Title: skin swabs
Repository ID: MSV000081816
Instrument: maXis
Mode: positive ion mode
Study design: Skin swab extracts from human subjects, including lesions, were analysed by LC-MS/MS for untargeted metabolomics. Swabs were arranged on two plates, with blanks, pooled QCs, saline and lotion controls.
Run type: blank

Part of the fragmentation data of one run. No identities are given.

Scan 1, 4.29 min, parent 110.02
strong (>30%): 87.00 89.50 98.51 110.02

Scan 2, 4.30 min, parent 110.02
strong (>30%): 89.51 98.51 110.02
medium (5-30%): 77.99 87.01 90.01 99.51 110.07
weak (<5%): 99.01

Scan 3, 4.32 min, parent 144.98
strong (>30%): 144.98
medium (5-30%): 99.09 101.10 104.05 121.97 122.02 131.96 145.10

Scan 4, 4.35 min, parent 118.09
strong (>30%): 118.09
medium (5-30%): 98.51 118.13

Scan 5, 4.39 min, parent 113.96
strong (>30%): 113.97 114.09

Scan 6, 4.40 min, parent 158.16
strong (>30%): 158.15
medium (5-30%): 98.92 102.09 114.97 115.08 115.96 141.96 158.00 158.08 158.12 158.24

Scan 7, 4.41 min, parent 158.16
strong (>30%): 158.00 158.15
medium (5-30%): 116.98 158.32

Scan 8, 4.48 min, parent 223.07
strong (>30%): 141.96 144.04 182.99 207.04 208.04 223.06
medium (5-30%): 96.93 100.14 139.97 164.92 191.99 223.03

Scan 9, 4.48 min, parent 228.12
strong (>30%): 228.12
medium (5-30%): 96.09 149.06 176.15 181.94 187.36 187.96 227.98 228.08 228.18

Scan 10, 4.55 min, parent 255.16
strong (>30%): 195.13 255.16
medium (5-30%): 129.06 139.07 158.02 169.03 200.90 219.20 233.56 239.15
weak (<5%): 254.93

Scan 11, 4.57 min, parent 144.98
strong (>30%): 144.98
medium (5-30%): 103.95 121.97 125.98 127.07 131.96 145.03

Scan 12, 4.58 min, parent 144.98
strong (>30%): 121.97 131.96 144.98
medium (5-30%): 84.96 98.96 100.08 103.95 104.03 145.05
weak (<5%): 104.01

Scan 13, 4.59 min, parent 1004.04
strong (>30%): 943.98 944.01 944.98
medium (5-30%): 228.11 295.26 471.79 490.30 669.75 671.35 847.26 894.46 922.77 943.88 944.34 965.94 974.61 984.75 985.00

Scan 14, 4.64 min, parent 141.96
strong (>30%): 97.97 139.00 141.96
medium (5-30%): 98.97 118.95 141.94

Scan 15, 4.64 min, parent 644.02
strong (>30%): 234.02 332.04 433.03 644.02
medium (5-30%): 177.10 401.02 409.30 426.99 438.73 470.60 514.90 543.65 555.78 579.84 588.84 618.97 622.75 643.96

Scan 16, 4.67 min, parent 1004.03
strong (>30%): 944.00
medium (5-30%): 86.09 129.05 226.11 337.19 373.81 523.16 585.20 599.29 675.96 694.96 783.95 935.66 944.12 945.06 946.00 962.74 968.79

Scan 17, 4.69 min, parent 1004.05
strong (>30%): 613.83 620.58 879.80 944.02 947.68
medium (5-30%): 80.95 230.12 240.22 304.11 340.19 400.23 417.99 480.67 519.90 519.95 578.00 943.88 943.97

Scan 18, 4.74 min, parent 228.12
strong (>30%): 137.14 186.96 220.03 228.12
medium (5-30%): 98.38 163.95 168.69 179.39 186.99
weak (<5%): 186.88

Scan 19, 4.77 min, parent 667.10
strong (>30%): 622.03
medium (5-30%): 248.80 289.94 320.90 378.24 393.97 448.74 456.00 475.14 475.98 478.00 480.96 496.01 540.00 558.02 601.90 623.02 626.88

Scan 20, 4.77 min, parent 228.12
strong (>30%): 228.12
medium (5-30%): 145.93 194.17
weak (<5%): 227.98

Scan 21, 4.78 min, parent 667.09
strong (>30%): 622.03 623.03
medium (5-30%): 169.12 250.00 269.03 289.94 317.94 329.14 347.98 373.97 393.97 415.96 423.86 429.18 540.01 558.01 595.02 602.04

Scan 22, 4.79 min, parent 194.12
strong (>30%): 135.05 194.12
medium (5-30%): 194.15

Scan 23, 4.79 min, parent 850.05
strong (>30%): 808.02 850.06
medium (5-30%): 175.99 228.12 236.96 319.96 359.02 368.01 441.99 454.17 463.67 529.10 529.85 675.95 793.46 808.94 809.00 850.02

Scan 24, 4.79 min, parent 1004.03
strong (>30%): 584.64 943.98 1000.97
medium (5-30%): 352.97 401.27 477.90 519.10 579.03 602.24 693.50 707.99 848.71 889.90 896.88 944.98 945.98 978.80 1001.28

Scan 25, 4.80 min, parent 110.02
strong (>30%): 89.51 98.01 98.51 110.02
medium (5-30%): 78.00 99.02 99.51 110.07

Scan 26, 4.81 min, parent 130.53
strong (>30%): 107.52 110.02 111.02
medium (5-30%): 110.45 110.88 130.16

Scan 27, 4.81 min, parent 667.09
strong (>30%): 622.03
medium (5-30%): 194.88 225.94 227.89 323.18 338.81 349.00 394.03 395.96 540.02 621.78 621.95 622.14 623.02 623.08 626.33 642.00 658.65

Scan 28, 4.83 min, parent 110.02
strong (>30%): 98.51 110.02
medium (5-30%): 82.02 89.51 90.01 90.95 95.51 96.01 97.52 102.04
weak (<5%): 95.30 98.71

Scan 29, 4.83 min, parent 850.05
strong (>30%): 808.00 850.05
medium (5-30%): 212.04 236.96 248.90 299.92 340.01 411.97 431.94 449.94 451.94 471.95 499.31 543.96 658.77 778.98 808.99 810.01

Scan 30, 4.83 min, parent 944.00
strong (>30%): 943.96
medium (5-30%): 184.11 249.12 413.09 417.19 443.89 480.20 564.90 713.96 756.64 825.59 845.75 847.09 884.40 889.13 900.01 915.08 920.97

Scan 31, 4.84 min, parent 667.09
strong (>30%): 622.02
medium (5-30%): 252.92 319.01 330.17 387.07 393.98 396.17 413.98 456.98 457.98 477.99 520.51 602.01 621.97 622.96 623.04 623.10 624.03

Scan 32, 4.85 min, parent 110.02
strong (>30%): 89.51 98.51 99.01 110.02
medium (5-30%): 83.00 87.01 95.49 96.01 98.01 99.53 107.52
weak (<5%): 89.64

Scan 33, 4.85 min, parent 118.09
strong (>30%): 118.09
medium (5-30%): 100.08

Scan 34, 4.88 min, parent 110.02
strong (>30%): 89.51 98.51 110.02
medium (5-30%): 83.00 87.00 99.01 99.51

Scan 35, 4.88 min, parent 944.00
strong (>30%): 944.00
medium (5-30%): 204.09 228.12 234.01 286.08 292.10 357.18 362.86 401.12 469.34 504.98 791.28 802.13 819.72 879.92 898.94 929.29 943.78

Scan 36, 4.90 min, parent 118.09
strong (>30%): 118.09

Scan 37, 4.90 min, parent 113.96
strong (>30%): 102.51 113.96 114.10

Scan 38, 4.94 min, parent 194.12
strong (>30%): 194.12
medium (5-30%): 151.93 171.94 193.92 193.96 194.05 194.08
weak (<5%): 187.21

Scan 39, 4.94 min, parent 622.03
strong (>30%): 622.01
medium (5-30%): 269.93 393.96 540.02 558.01 621.92
weak (<5%): 225.93 226.92 227.92 229.92 229.95 272.93 310.99 450.59 455.96 475.97 478.00 559.03

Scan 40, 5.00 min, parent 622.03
strong (>30%): 622.03
medium (5-30%): 393.97 540.00 558.02
weak (<5%): 167.94 168.00 289.94 290.93 311.96 314.94 331.95 332.98 373.96 415.97 456.00 475.99 477.99 511.99

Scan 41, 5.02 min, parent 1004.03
strong (>30%): 944.01 944.99
medium (5-30%): 228.03 278.83 331.20 460.85 519.89 563.90 632.83 637.06 715.27 723.87 871.78 876.16 899.48 933.39 935.60 947.72

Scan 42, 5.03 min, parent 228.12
strong (>30%): 228.12
medium (5-30%): 114.97 186.96 191.05 204.96 227.97 228.21
weak (<5%): 118.37

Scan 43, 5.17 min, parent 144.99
strong (>30%): 121.97 131.96 144.98
medium (5-30%): 103.96 104.96 121.99 122.02 132.96
weak (<5%): 105.43

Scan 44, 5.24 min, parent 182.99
strong (>30%): 97.97 141.96 159.97
medium (5-30%): 127.98 141.94 181.12 182.99

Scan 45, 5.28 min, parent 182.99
strong (>30%): 141.96
medium (5-30%): 97.97 113.96 139.98 141.91 154.99 159.97 160.98 179.00 182.98 183.08

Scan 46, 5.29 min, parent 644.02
strong (>30%): 644.01
medium (5-30%): 138.91 141.96 234.00 350.92 360.70 427.76 477.26 525.01 552.82 604.00 619.06 620.01 636.19
weak (<5%): 602.79

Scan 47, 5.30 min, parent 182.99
strong (>30%): 141.96 159.97
medium (5-30%): 100.93 101.95 113.96 113.98 140.97 142.04 167.11 178.99 182.98 183.13
weak (<5%): 119.65 145.90

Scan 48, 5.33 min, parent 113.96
strong (>30%): 113.97 114.09
medium (5-30%): 89.95

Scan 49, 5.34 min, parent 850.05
strong (>30%): 236.99 409.95 808.01 850.05
medium (5-30%): 166.07 208.96 300.06 306.77 326.84 347.94 374.92 426.94 462.87 655.98 675.97 743.48 808.97 811.00

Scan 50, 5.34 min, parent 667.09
strong (>30%): 622.02 623.01 623.04
medium (5-30%): 207.91 227.93 306.10 327.05 397.13 406.91 429.09 455.06 455.59 540.00 563.65 621.72 621.94 624.05 652.14

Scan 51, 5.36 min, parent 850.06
strong (>30%): 808.00 850.03
medium (5-30%): 247.94 345.95 363.16 408.00 451.96 494.74 522.26 591.35 644.15 656.80 675.99 701.30 808.97 809.00 810.00 846.27

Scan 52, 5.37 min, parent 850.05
strong (>30%): 808.02 846.23 850.04
medium (5-30%): 288.00 292.06 369.15 436.94 480.02 544.98 632.75 645.99 655.99 675.97 693.85 807.88 807.93 809.02 815.48

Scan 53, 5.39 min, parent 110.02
strong (>30%): 89.51 98.51 110.02
medium (5-30%): 78.00 86.50 87.01 90.51 90.99 95.51 99.01 99.94 106.54 110.07
weak (<5%): 99.70 100.87

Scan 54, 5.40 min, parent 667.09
strong (>30%): 622.03 623.04
medium (5-30%): 223.06 226.11 247.16 254.92 291.95 395.00 402.76 457.98 477.99 533.14 539.75 540.01 576.06 618.74 621.98 622.95

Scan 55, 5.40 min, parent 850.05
strong (>30%): 808.01 850.05
medium (5-30%): 94.46 175.98 228.10 232.97 236.95 288.02 340.98 434.95 543.25 565.97 606.33 734.97 773.75 805.72 809.03 809.10

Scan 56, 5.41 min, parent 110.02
strong (>30%): 89.51 98.51 110.02
medium (5-30%): 77.00 78.00 83.00 87.00 99.02 100.95 110.07
weak (<5%): 84.04

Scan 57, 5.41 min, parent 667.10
strong (>30%): 622.02
medium (5-30%): 254.93 269.95 310.75 331.68 341.00 371.96 376.97 414.96 415.99 455.98 503.86 517.82 523.75 558.03 581.97 584.63 622.07

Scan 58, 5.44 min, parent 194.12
strong (>30%): 163.05 194.12
medium (5-30%): 117.96 135.04 136.07 177.09 185.54

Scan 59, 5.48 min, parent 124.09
strong (>30%): 124.09
medium (5-30%): 102.03 123.97 124.04 124.21

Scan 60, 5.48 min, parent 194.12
strong (>30%): 194.12
medium (5-30%): 135.05 174.09
weak (<5%): 123.07 133.07

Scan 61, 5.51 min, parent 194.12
strong (>30%): 151.95 194.12
medium (5-30%): 166.13 166.99 194.15
weak (<5%): 85.29 128.03

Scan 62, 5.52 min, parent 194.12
strong (>30%): 194.12
medium (5-30%): 135.04 151.95

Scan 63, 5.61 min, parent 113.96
strong (>30%): 93.50 114.09
medium (5-30%): 113.96

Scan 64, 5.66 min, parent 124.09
strong (>30%): 124.09
medium (5-30%): 99.95 124.04 124.15

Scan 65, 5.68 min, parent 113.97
strong (>30%): 113.96
medium (5-30%): 85.07 90.95 114.07 114.10

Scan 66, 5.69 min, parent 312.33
strong (>30%): 312.36
medium (5-30%): 85.10 99.12 113.13 156.89 254.29 312.27

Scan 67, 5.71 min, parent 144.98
strong (>30%): 103.96 121.97 144.98
medium (5-30%): 85.03 100.96 106.92 117.98 120.98 122.02 127.09 131.96 142.99
weak (<5%): 104.01

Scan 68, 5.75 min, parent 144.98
strong (>30%): 121.97 144.98
medium (5-30%): 77.01 103.96 128.07 131.96 132.96 135.99
weak (<5%): 145.05

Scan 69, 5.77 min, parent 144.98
strong (>30%): 121.97 131.96 144.98
medium (5-30%): 103.96 122.02 144.93 145.19
weak (<5%): 117.17

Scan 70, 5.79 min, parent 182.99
strong (>30%): 97.97 141.96 159.98 182.99
medium (5-30%): 100.11 108.95 111.95 156.95 160.98 179.97 182.96
weak (<5%): 90.58

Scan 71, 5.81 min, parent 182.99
strong (>30%): 97.97 113.96 141.96 159.97 182.99
medium (5-30%): 98.96 137.96 138.04 139.00 140.96 158.98 159.93 160.96 180.00 182.96

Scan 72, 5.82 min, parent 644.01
strong (>30%): 336.23 644.01
medium (5-30%): 80.95 115.96 218.86 248.25 333.99 411.76 412.15 456.22 469.31 498.50 594.60 605.88 609.55
weak (<5%): 228.11

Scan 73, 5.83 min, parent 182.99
strong (>30%): 97.97 141.96 159.97
medium (5-30%): 96.97 98.06 99.95 113.96 115.98 141.24 141.98 160.96
weak (<5%): 183.03 183.20

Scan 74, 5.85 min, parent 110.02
strong (>30%): 98.51 110.02
medium (5-30%): 78.00 78.01 87.01 89.51 90.01 98.02 107.52 110.08
weak (<5%): 110.00
